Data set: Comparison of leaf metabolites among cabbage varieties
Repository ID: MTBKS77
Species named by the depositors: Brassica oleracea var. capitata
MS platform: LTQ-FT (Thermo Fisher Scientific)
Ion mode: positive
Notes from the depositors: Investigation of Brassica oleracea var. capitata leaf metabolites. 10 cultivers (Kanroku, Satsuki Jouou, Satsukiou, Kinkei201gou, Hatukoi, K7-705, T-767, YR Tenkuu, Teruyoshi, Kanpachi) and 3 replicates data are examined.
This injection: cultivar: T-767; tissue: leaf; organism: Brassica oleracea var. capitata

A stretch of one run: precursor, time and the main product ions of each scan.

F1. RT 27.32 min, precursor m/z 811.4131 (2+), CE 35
m/z	665.7729	666.5558	680.1242	681.0037	722.7523	728.1772	736.6441	737.5245	787.8243	788.5962	793.1439	794.0208	801.6975	1065.5297	1066.4827	1164.5345	1165.5643	1221.4662	1222.5444
rel. int.	55	75	459	92	131	44	999	162	70	115	57	61	48	73	41	127	132	46	56

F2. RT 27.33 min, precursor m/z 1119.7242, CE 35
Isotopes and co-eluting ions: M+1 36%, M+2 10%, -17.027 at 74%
m/z	768.6947	777.4972	957.3151	962.7660	971.5651	995.6438	1075.5535
rel. int.	999	193	341	419	625	144	167

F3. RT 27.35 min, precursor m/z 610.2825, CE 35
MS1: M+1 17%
m/z	195.1105	236.2587	365.2393	366.3152	368.2144	397.2097	398.2689	436.1392	448.2198	449.2458	577.3098	578.3482	592.2709
rel. int.	158	81	112	45	109	999	337	158	914	308	219	112	42

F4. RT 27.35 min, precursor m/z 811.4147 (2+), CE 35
m/z	666.2109	666.9532	680.2110	681.0037	722.8174	728.1298	736.7308	737.5541	788.3239	788.9502	793.6401	995.4673	1066.4614	1164.5132	1165.5780	1166.7146	1222.5172
rel. int.	119	64	602	171	135	65	999	350	203	94	140	43	87	117	245	65	70

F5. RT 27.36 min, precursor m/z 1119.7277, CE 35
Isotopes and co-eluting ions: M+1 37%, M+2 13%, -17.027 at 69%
m/z	573.2664	747.2717	833.1183	1075.1382
rel. int.	192	999	91	297

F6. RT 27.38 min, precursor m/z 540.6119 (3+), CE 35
m/z	482.0080	491.3311	498.0873	509.5944	524.4706	626.5954	679.9919	736.5217
rel. int.	42	94	120	102	109	52	69	999

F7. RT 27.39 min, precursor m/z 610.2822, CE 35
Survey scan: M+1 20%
m/z	195.1036	236.2549	365.2078	366.2985	368.2133	369.2758	397.2889	398.2693	436.2005	437.1897	448.1941	449.2197	577.2907	578.2890
rel. int.	156	73	125	51	93	41	945	362	126	50	999	405	243	140

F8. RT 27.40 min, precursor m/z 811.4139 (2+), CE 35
m/z	666.2122	680.2278	681.0200	722.6964	723.5384	728.1270	736.4562	737.0862	788.2653	789.1138	793.7286	994.5059	995.5333	1065.4701	1066.5828	1164.5573	1165.5800	1166.5323	1221.6449	1222.6219
rel. int.	163	543	188	152	65	87	533	999	190	119	108	43	44	60	106	130	211	81	42	118

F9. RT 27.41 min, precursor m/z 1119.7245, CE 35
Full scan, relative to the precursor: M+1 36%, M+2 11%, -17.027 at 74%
m/z	691.3287	731.7170	795.1962	1008.9797	1055.3151	1101.7190
rel. int.	403	881	837	999	456	593

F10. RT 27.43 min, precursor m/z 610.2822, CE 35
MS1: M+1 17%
m/z	195.0594	236.1648	365.2538	366.3107	368.1951	397.2332	398.3367	436.1472	448.2573	449.2087	577.2960	578.2510
rel. int.	145	67	113	61	108	985	261	147	999	290	230	90

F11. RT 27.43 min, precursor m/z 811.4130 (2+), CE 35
m/z	666.2903	680.1325	680.8648	722.7220	723.5219	727.8513	736.7177	737.4937	788.3680	789.0544	793.2559	794.0151	1065.4297	1066.4877	1164.5853	1165.5385	1166.5660	1221.5631	1222.5448
rel. int.	145	480	150	110	45	43	999	296	147	67	45	105	54	62	94	174	43	47	105

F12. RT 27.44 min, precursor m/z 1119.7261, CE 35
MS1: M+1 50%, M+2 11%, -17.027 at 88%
m/z	601.3144	638.2289	723.2261	776.2169	823.2977	876.0437	935.5366	967.4379	999.4172	1099.2872
rel. int.	325	943	329	963	327	227	999	574	100	450
